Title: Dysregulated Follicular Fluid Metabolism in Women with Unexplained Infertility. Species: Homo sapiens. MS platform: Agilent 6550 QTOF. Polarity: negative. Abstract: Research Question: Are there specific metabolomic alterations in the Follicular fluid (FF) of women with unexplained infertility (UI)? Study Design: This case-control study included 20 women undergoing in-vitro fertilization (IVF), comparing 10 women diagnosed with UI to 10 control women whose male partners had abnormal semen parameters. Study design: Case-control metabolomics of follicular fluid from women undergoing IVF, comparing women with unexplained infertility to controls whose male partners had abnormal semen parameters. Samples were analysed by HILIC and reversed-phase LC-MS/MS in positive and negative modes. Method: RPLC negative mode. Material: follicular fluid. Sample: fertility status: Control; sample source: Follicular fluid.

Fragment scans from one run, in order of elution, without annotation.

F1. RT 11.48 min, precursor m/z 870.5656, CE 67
Peak m/z = 283.261 284.266 329.245 168.040 224.064 331.259 309.280 281.245 303.231 305.246 330.247 279.223 285.269 255.226 152.995 240.991 286.262 165.054 108.990 284.208 283.215 508.955 306.242 259.240 282.250 304.236 311.288 243.202
Abund = 1.00 0.27 0.25 0.22 0.14 0.11 0.11 0.09 0.08 0.08 0.08 0.08 0.08 0.08 0.07 0.06 0.06 0.06 0.05 0.05 0.05 0.05 0.05 0.05 0.05 0.05 0.05 0.04

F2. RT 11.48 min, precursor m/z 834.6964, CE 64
Peak m/z = 168.040 255.231 281.247 279.232 152.995 283.260 282.249 280.234 283.221 169.044 256.232 169.988 309.267 297.273 783.644 319.988 221.837 279.200 270.975 479.008 386.975 269.244 498.968 125.086 152.972 224.071 282.975 303.233
Abund = 1.00 0.21 0.21 0.21 0.17 0.16 0.12 0.09 0.07 0.07 0.07 0.06 0.06 0.05 0.05 0.04 0.04 0.04 0.04 0.04 0.04 0.04 0.04 0.04 0.04 0.04 0.04 0.04

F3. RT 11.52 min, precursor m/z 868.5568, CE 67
Peak m/z = 283.260 168.042 284.263 224.065 281.244 303.228 284.242 309.278 163.075 327.229 329.238 285.256 165.052 304.229 307.260 229.184 122.105 305.240 255.228 231.190 330.254 500.000 279.231 415.357 121.103 441.978 128.993 168.963
Abund = 1.00 0.21 0.16 0.14 0.10 0.10 0.08 0.07 0.05 0.05 0.05 0.05 0.05 0.04 0.04 0.03 0.03 0.03 0.03 0.03 0.03 0.02 0.02 0.02 0.02 0.02 0.02 0.02

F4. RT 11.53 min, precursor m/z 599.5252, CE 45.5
Peak m/z = 396.979 354.975 402.981 255.987 187.095 230.984 473.976 347.981 218.983 284.993 158.987 221.120 414.967 380.942 365.990 313.006 388.985 391.968 364.987 345.977 152.990 207.975 355.985 261.058 380.992 192.983 353.007 394.927
Abund = 1.00 0.81 0.62 0.62 0.50 0.48 0.46 0.45 0.41 0.39 0.38 0.35 0.34 0.34 0.34 0.33 0.31 0.31 0.31 0.30 0.30 0.28 0.28 0.26 0.26 0.26 0.26 0.26

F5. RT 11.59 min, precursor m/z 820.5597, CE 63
Peak m/z = 279.230 283.261 168.040 281.244 280.231 255.232 284.264 307.261 282.247 224.067 168.011 309.277 169.042 224.049 305.244 170.042 169.027 306.239 256.231 281.002 123.965 146.986 309.223 305.223 401.968 284.217
Abund = 1.00 0.61 0.54 0.24 0.19 0.11 0.07 0.06 0.06 0.05 0.04 0.04 0.03 0.02 0.02 0.01 0.01 0.01 0.01 0.01 0.01 0.01 0.01 0.01 0.01 0.01

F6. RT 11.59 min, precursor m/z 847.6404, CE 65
Peak m/z = 168.041 305.247 283.262 284.264 307.261 169.040 279.226 797.653 309.274 306.243 303.223 310.274 798.658 281.233
Abund = 1.00 0.08 0.08 0.04 0.04 0.04 0.03 0.02 0.02 0.02 0.01 0.01 0.01 0.01

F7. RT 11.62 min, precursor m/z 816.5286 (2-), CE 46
Peak m/z = 168.041 769.616 305.245 279.229 255.231 303.229 281.243 283.255 306.247 304.232 767.602 280.233 256.234 224.066 767.536 259.241 768.603 770.615 169.039 757.608 480.301 307.264 698.546 282.246 481.304 151.147 328.232 306.188
Abund = 1.00 0.64 0.44 0.41 0.37 0.20 0.10 0.08 0.07 0.05 0.04 0.04 0.04 0.03 0.03 0.02 0.02 0.02 0.01 0.01 0.01 0.01 0.01 0.01 0.01 0.01 0.01 0.01

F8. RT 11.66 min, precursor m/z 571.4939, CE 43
Peak m/z = 326.980 288.980 510.987 210.991 194.997 396.949 249.015 386.977 343.016 348.988 214.993 199.001 455.011 188.990 428.913 368.982 490.909 364.969 388.964 386.941 248.966 330.983 213.032 361.954 206.987 350.982 360.981 160.102
Abund = 1.00 0.89 0.64 0.63 0.62 0.61 0.60 0.59 0.57 0.56 0.54 0.54 0.50 0.50 0.48 0.48 0.48 0.48 0.47 0.46 0.45 0.43 0.43 0.41 0.40 0.40 0.40 0.39

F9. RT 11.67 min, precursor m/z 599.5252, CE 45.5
Peak m/z = 466.989 372.974 305.992 125.093 154.977 198.990 242.986 359.984 275.966 204.973 366.980 441.018 228.946 323.010 264.009 316.986 376.979 458.989 444.968 404.949 320.019 394.996 424.987 282.027 540.986 501.980 292.007 168.872
Abund = 1.00 0.95 0.91 0.86 0.84 0.83 0.78 0.76 0.76 0.71 0.71 0.71 0.66 0.66 0.65 0.62 0.61 0.60 0.59 0.57 0.56 0.56 0.55 0.54 0.52 0.52 0.51 0.50

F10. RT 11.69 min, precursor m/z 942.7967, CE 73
Peak m/z = 428.993 279.230 238.129 130.880 298.956 278.976 303.233 262.970 266.970 536.963 307.896 336.993 132.881 490.987 225.132 543.970 266.985 426.972 276.953 378.237 428.949 563.005 315.968 256.225 362.060 364.971 164.991 349.269
Abund = 1.00 0.83 0.78 0.74 0.73 0.71 0.68 0.67 0.67 0.66 0.64 0.64 0.61 0.61 0.59 0.59 0.58 0.57 0.56 0.56 0.55 0.55 0.54 0.53 0.52 0.52 0.52 0.52

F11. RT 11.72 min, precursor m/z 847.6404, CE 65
Peak m/z = 168.041 169.045 305.246 307.260 283.258 797.651 306.247 170.045 255.229 279.228 284.260 449.311
Abund = 1.00 0.05 0.03 0.03 0.03 0.02 0.02 0.01 0.01 0.01 0.01 0.01

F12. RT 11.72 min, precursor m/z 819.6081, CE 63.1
Peak m/z = 168.040 279.230 283.260 281.244 280.231 284.265 255.229 224.066 307.257 169.045 309.276 261.221 771.628 242.075 772.642 281.196 769.613
Abund = 1.00 0.54 0.29 0.19 0.11 0.05 0.05 0.04 0.04 0.03 0.02 0.01 0.01 0.01 0.01 0.01 0.01

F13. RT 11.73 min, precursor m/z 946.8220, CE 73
Peak m/z = 252.988 504.964 474.002 355.958 271.984 469.992 442.987 279.237 266.982 496.983 369.017 410.988 456.031 516.949 225.200 560.992 304.958 645.927 515.962 297.984 370.001 389.212 121.010 459.992 527.958 428.960 576.995 268.964
Abund = 1.00 0.76 0.74 0.74 0.73 0.69 0.67 0.63 0.63 0.61 0.60 0.58 0.55 0.52 0.51 0.51 0.47 0.47 0.46 0.44 0.44 0.43 0.42 0.42 0.41 0.41 0.39 0.38

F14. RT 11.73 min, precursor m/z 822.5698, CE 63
Peak m/z = 168.041 283.262 281.243 279.229 309.276 280.234 282.244 284.263 169.045 255.229 476.976 310.284 285.267 170.039 307.260 772.642 181.086 529.961 224.068 402.982 138.044 771.646 169.081 405.257 162.832 152.997 579.994 380.973
Abund = 1.00 0.60 0.58 0.39 0.15 0.15 0.12 0.09 0.08 0.08 0.04 0.04 0.04 0.04 0.03 0.03 0.03 0.03 0.03 0.03 0.03 0.02 0.02 0.02 0.02 0.02 0.02 0.02

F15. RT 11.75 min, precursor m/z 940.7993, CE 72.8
Peak m/z = 283.258 229.930 517.552 168.999 130.977 241.010 562.950 255.228 256.236 590.930 216.978 132.989 587.979 512.930 166.995 234.997 445.659 154.886 637.039 539.979 634.984 204.983 321.015 304.936 580.012 194.176 586.956 248.997
Abund = 1.00 0.89 0.88 0.86 0.80 0.77 0.76 0.75 0.71 0.70 0.69 0.68 0.65 0.65 0.64 0.63 0.61 0.60 0.59 0.59 0.58 0.58 0.57 0.57 0.57 0.56 0.54 0.54

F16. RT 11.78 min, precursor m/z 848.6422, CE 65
Peak m/z = 168.041 169.044 283.262 305.249 307.257 279.232 799.651 170.045 309.273 282.249 281.248 798.656 337.308
Abund = 1.00 0.09 0.09 0.03 0.02 0.02 0.02 0.02 0.01 0.01 0.01 0.01 0.01

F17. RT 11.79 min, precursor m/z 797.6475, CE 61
Peak m/z = 168.041 255.229 283.260 134.985 281.242 284.262 256.236 216.984 337.308 426.957 426.981 242.981 169.031 424.976 303.235 533.945 486.952 180.990 304.985 223.012 421.953 379.057 380.999 575.025 457.004 409.024 484.995 284.993
Abund = 1.00 0.10 0.05 0.03 0.03 0.03 0.03 0.02 0.02 0.02 0.02 0.02 0.02 0.02 0.02 0.02 0.02 0.02 0.02 0.02 0.02 0.01 0.01 0.01 0.01 0.01 0.01 0.01

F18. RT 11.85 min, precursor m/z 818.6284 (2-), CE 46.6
Peak m/z = 168.041 279.229 771.632 769.617 283.260 770.621 280.233 281.246 255.230 305.246 307.259 771.505 169.043 772.638 224.068 284.266 508.338 770.479
Abund = 1.00 0.48 0.33 0.31 0.18 0.13 0.06 0.04 0.04 0.04 0.03 0.03 0.02 0.02 0.02 0.02 0.01 0.01

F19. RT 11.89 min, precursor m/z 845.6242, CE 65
Peak m/z = 168.041 169.045 797.647 305.246 283.263
Abund = 1.00 0.03 0.02 0.02 0.01

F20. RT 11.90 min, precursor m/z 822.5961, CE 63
Peak m/z = 168.041 283.261 281.245 279.229 169.042 280.232 284.264 309.277 170.045 224.066 255.230 282.245 285.265 204.988 772.626 212.230 192.984 771.633 332.996 402.969 178.988 196.986 302.979 162.967 182.974 458.988 310.282 430.970
Abund = 1.00 0.30 0.21 0.11 0.10 0.08 0.06 0.05 0.05 0.04 0.04 0.04 0.02 0.02 0.02 0.02 0.02 0.02 0.02 0.02 0.01 0.01 0.01 0.01 0.01 0.01 0.01 0.01

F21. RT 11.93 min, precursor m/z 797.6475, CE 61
Peak m/z = 168.040 169.044 370.993 266.985 464.968 402.012 373.922 243.982 349.024 364.984 216.973 239.029 342.978 284.259 230.984 542.987 403.959 170.042 327.008 255.189 312.287 513.979 255.229 283.262 450.985 411.004 428.986 465.915
Abund = 1.00 0.11 0.04 0.03 0.03 0.03 0.02 0.02 0.02 0.02 0.02 0.02 0.02 0.02 0.02 0.02 0.02 0.02 0.02 0.02 0.02 0.02 0.02 0.02 0.02 0.02 0.02 0.02

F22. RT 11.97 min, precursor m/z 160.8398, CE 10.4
Peak m/z = 118.028 160.838 120.990 117.051 143.852 143.019
Abund = 1.00 0.97 0.39 0.28 0.15 0.05

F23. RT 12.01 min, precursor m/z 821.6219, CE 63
Peak m/z = 168.041 281.245 283.259 279.229 169.044 771.639 284.263 282.251 281.004 309.271 362.996 318.992 416.975 255.238 226.993 279.195 255.220
Abund = 1.00 0.08 0.06 0.05 0.05 0.03 0.02 0.02 0.01 0.01 0.01 0.01 0.01 0.01 0.01 0.01 0.01

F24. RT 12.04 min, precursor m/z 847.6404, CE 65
Peak m/z = 168.041 169.046 797.651 798.648
Abund = 1.00 0.04 0.02 0.01

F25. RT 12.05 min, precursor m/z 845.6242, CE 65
Peak m/z = 168.041 169.045 797.649 283.261
Abund = 1.00 0.03 0.02 0.01

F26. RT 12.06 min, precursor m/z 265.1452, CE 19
Peak m/z = 265.144 216.985 132.989 248.994 182.980 139.016 226.991 119.011 118.037 246.975 147.005 218.986 141.997 193.083 146.866 216.957 244.998 138.998 244.970 246.992 240.986 174.995 221.000 237.018 217.994 160.057 244.943 139.036
Abund = 1.00 0.26 0.19 0.12 0.11 0.11 0.10 0.09 0.09 0.08 0.08 0.08 0.08 0.08 0.07 0.07 0.07 0.07 0.06 0.06 0.06 0.06 0.05 0.05 0.05 0.05 0.05 0.05

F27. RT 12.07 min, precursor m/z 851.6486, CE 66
Peak m/z = 168.041 169.044 170.044 799.665 301.013 452.996 395.027 283.261 281.001 377.987 573.992 283.241 500.947 242.202 493.976 603.977 255.217 801.669 327.179 340.970 682.939 318.979 570.856 588.976 200.996 337.308 192.986 170.974
Abund = 1.00 0.17 0.04 0.03 0.03 0.03 0.02 0.02 0.02 0.02 0.02 0.02 0.02 0.02 0.02 0.02 0.02 0.02 0.02 0.02 0.02 0.02 0.02 0.02 0.02 0.02 0.02 0.02

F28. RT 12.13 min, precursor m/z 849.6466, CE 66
Peak m/z = 168.041 169.045 170.043 799.662 797.649 309.224 309.285 797.481 798.656
Abund = 1.00 0.12 0.02 0.02 0.01 0.01 0.01 0.01 0.01

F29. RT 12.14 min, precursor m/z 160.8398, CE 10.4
Peak m/z = 118.025 160.842 141.015 140.998 119.012 142.984
Abund = 1.00 0.79 0.49 0.37 0.16 0.10

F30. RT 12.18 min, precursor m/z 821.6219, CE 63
Peak m/z = 168.041 281.246 283.260 279.230 771.631 169.044 170.043 279.214 284.262 280.236 309.275 190.983 392.004 500.997 255.232 526.992 773.649 540.959 459.990 488.944
Abund = 1.00 0.07 0.05 0.05 0.03 0.03 0.02 0.02 0.02 0.02 0.01 0.01 0.01 0.01 0.01 0.01 0.01 0.01 0.01 0.01

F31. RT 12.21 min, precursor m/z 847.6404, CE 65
Peak m/z = 168.041 169.045 797.649 799.641
Abund = 1.00 0.06 0.02 0.01

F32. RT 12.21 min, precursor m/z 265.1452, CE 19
Peak m/z = 265.144 244.976 180.988 246.998 147.003 205.993 223.058 238.991 216.989 139.000 198.988 179.064 216.974 168.986 208.991 217.990 112.981 197.006 128.993 227.032 170.961 240.966 190.988 202.993 203.828 204.989 178.993 245.985
Abund = 1.00 0.13 0.13 0.12 0.12 0.10 0.09 0.09 0.09 0.09 0.09 0.08 0.08 0.07 0.07 0.07 0.07 0.07 0.06 0.06 0.06 0.06 0.06 0.06 0.06 0.06 0.05 0.05

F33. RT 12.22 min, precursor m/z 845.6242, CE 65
Peak m/z = 168.041 169.044 797.648
Abund = 1.00 0.03 0.02

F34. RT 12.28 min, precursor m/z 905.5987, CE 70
Peak m/z = 168.040 266.981 408.987 146.866 154.892 118.976 112.981 552.955 322.991 590.938 477.014 273.000 148.861 302.985 352.974 276.985 489.984 417.993 291.948 577.039 147.022 364.969 561.990 550.181 430.984 562.971 463.961 148.984
Abund = 1.00 0.22 0.18 0.17 0.15 0.15 0.15 0.14 0.14 0.14 0.13 0.13 0.12 0.12 0.12 0.12 0.11 0.11 0.11 0.11 0.11 0.11 0.11 0.11 0.11 0.10 0.10 0.10

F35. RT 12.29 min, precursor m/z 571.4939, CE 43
Peak m/z = 290.983 310.992 274.995 346.960 342.983 369.008 336.981 413.994 112.985 300.958 302.985 368.974 146.987 418.997 178.992 308.984 316.974 418.969 450.982 226.991 186.952 299.233 107.047 317.015 254.999 352.987 411.958 426.970
Abund = 1.00 0.92 0.74 0.67 0.65 0.65 0.62 0.59 0.59 0.58 0.57 0.57 0.57 0.56 0.56 0.56 0.55 0.51 0.50 0.47 0.46 0.46 0.44 0.44 0.44 0.42 0.42 0.42

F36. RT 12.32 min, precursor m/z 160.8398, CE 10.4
Peak m/z = 160.839 121.006 118.029 141.996 133.074 119.006
Abund = 1.00 0.31 0.26 0.12 0.08 0.07

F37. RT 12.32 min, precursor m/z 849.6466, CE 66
Peak m/z = 168.041 169.043 170.046 799.661 800.662 283.264 307.253 493.969
Abund = 1.00 0.08 0.05 0.02 0.01 0.01 0.01 0.01

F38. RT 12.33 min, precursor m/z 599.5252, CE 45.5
Peak m/z = 376.973 278.982 388.980 362.987 396.990 432.995 520.961 111.078 232.969 340.987 365.009 291.002 387.970 464.976 146.959 296.981 352.978 450.952 392.985 349.953 216.990 290.006 204.978 350.981 135.045 408.977 113.980 167.068
Abund = 1.00 0.56 0.53 0.53 0.51 0.50 0.49 0.48 0.47 0.45 0.43 0.43 0.42 0.41 0.41 0.40 0.40 0.40 0.39 0.39 0.38 0.38 0.37 0.37 0.36 0.34 0.32 0.32

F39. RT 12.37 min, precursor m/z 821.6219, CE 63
Peak m/z = 168.041 283.261 279.228 280.235 169.041 281.237 255.228 282.248 771.630 500.991 284.266 170.987 204.988 162.979 332.973 771.569 558.974 452.010 772.643 437.971 390.931 567.956 482.972 471.067 388.985 641.060 475.990 302.985
Abund = 1.00 0.08 0.07 0.05 0.05 0.04 0.03 0.02 0.02 0.02 0.02 0.02 0.02 0.01 0.01 0.01 0.01 0.01 0.01 0.01 0.01 0.01 0.01 0.01 0.01 0.01 0.01 0.01

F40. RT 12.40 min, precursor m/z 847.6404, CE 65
Peak m/z = 168.041 169.045 797.650 307.261
Abund = 1.00 0.06 0.02 0.01

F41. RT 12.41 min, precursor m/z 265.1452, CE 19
Peak m/z = 265.143 216.986 121.029 147.006 178.993 244.986 247.000 114.999 179.031 226.990 116.996 173.002 142.992 232.060 228.988 168.991 183.012 244.954 187.070 152.993 136.996 174.999 229.879 218.981 196.996 182.988 112.997 113.025
Abund = 1.00 0.30 0.23 0.20 0.15 0.14 0.14 0.12 0.11 0.11 0.11 0.10 0.09 0.09 0.08 0.08 0.08 0.07 0.07 0.06 0.06 0.06 0.06 0.06 0.06 0.06 0.06 0.05

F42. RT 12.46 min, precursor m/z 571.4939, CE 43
Peak m/z = 388.977 342.978 408.994 221.116 364.971 246.977 204.990 384.986 160.839 370.001 370.953 424.967 245.992 423.966 365.001 355.000 192.987 403.972 514.974 443.963 388.999 347.974 302.011 276.967 249.983 330.998 384.937 145.049
Abund = 1.00 0.87 0.74 0.73 0.73 0.71 0.67 0.66 0.65 0.59 0.57 0.55 0.54 0.54 0.54 0.52 0.51 0.50 0.50 0.50 0.48 0.48 0.48 0.48 0.47 0.47 0.46 0.44

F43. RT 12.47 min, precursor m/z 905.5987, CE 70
Peak m/z = 168.040 506.984 600.968 172.808 169.042 561.943 278.994 440.992 447.301 572.977 222.996 448.993 461.982 126.994 346.002 329.975 424.940 685.911 146.864 118.993 144.866 190.992 128.989 255.001 592.968 496.998 235.015 798.651
Abund = 1.00 0.23 0.20 0.17 0.17 0.17 0.16 0.15 0.15 0.15 0.14 0.14 0.14 0.14 0.14 0.13 0.13 0.13 0.13 0.12 0.12 0.12 0.12 0.12 0.12 0.12 0.12 0.11

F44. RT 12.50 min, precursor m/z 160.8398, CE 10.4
Peak m/z = 160.840 121.005 135.005 118.911 120.982 104.995 119.014 118.029
Abund = 1.00 0.36 0.34 0.20 0.19 0.13 0.09 0.03

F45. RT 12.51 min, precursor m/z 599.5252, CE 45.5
Peak m/z = 168.841 146.989 108.990 148.989 310.987 366.990 184.854 293.038 405.979 290.973 346.016 327.046 317.974 347.987 416.968 234.979 212.098 345.964 390.972 317.019 331.985 334.973 352.983 412.973 285.005 350.991 380.930 266.984
Abund = 1.00 0.97 0.95 0.91 0.90 0.84 0.80 0.79 0.77 0.76 0.76 0.76 0.75 0.73 0.73 0.72 0.72 0.70 0.67 0.66 0.66 0.64 0.64 0.62 0.61 0.61 0.61 0.59

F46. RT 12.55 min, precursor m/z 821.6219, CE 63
Peak m/z = 168.041 283.261 279.229 281.242 280.234 169.045 284.260 282.250 771.634 309.278 280.200 122.987 364.980 282.998 307.260 376.985 407.987 773.649 539.996 449.305 224.065 445.008 352.975 438.981 327.739 180.974 283.202 414.994
Abund = 1.00 0.15 0.12 0.10 0.09 0.08 0.04 0.04 0.04 0.03 0.03 0.03 0.02 0.02 0.02 0.02 0.02 0.02 0.02 0.02 0.02 0.02 0.02 0.02 0.02 0.02 0.02 0.01

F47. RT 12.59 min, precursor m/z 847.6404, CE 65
Peak m/z = 168.041 169.045 799.670 108.983
Abund = 1.00 0.05 0.01 0.01

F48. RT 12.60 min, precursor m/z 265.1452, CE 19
Peak m/z = 265.144 178.990 244.985 216.989 247.000 121.026 146.992 226.991 147.006 202.990 112.972 216.962 248.997 220.941 140.997 182.961 230.979 228.984 228.971 119.011 179.030 190.992 245.996 109.132 162.023 218.985 207.037 238.990
Abund = 1.00 0.22 0.15 0.14 0.14 0.12 0.11 0.10 0.10 0.09 0.09 0.09 0.08 0.08 0.08 0.08 0.08 0.07 0.07 0.06 0.06 0.06 0.06 0.05 0.05 0.05 0.05 0.05

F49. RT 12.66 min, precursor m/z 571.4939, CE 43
Peak m/z = 372.987 439.973 157.085 255.233 266.987 108.986 317.004 426.984 125.095 170.985 338.928 301.976 414.973 229.009 242.996 366.986 325.010 326.986 324.005 111.083 463.980 281.003 113.024 476.968 403.992 334.946 276.012 492.984
Abund = 1.00 0.96 0.88 0.84 0.80 0.79 0.76 0.76 0.71 0.70 0.68 0.66 0.66 0.66 0.64 0.64 0.62 0.62 0.61 0.61 0.61 0.60 0.60 0.60 0.58 0.57 0.57 0.56

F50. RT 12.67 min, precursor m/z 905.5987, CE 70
Peak m/z = 168.040 354.992 468.979 540.984 154.892 505.976 309.278 148.859 170.987 555.971 365.336 586.968 290.987 352.982 466.993 440.976 480.976 337.951 630.151 471.948 314.969 500.971 522.977 568.977 799.638 146.864 484.994 551.034
Abund = 1.00 0.24 0.21 0.20 0.20 0.18 0.17 0.16 0.15 0.15 0.15 0.14 0.14 0.14 0.14 0.13 0.12 0.12 0.12 0.11 0.11 0.11 0.11 0.11 0.11 0.10 0.10 0.10

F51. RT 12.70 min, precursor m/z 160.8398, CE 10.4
Peak m/z = 160.841 142.996 157.439
Abund = 1.00 0.17 0.03
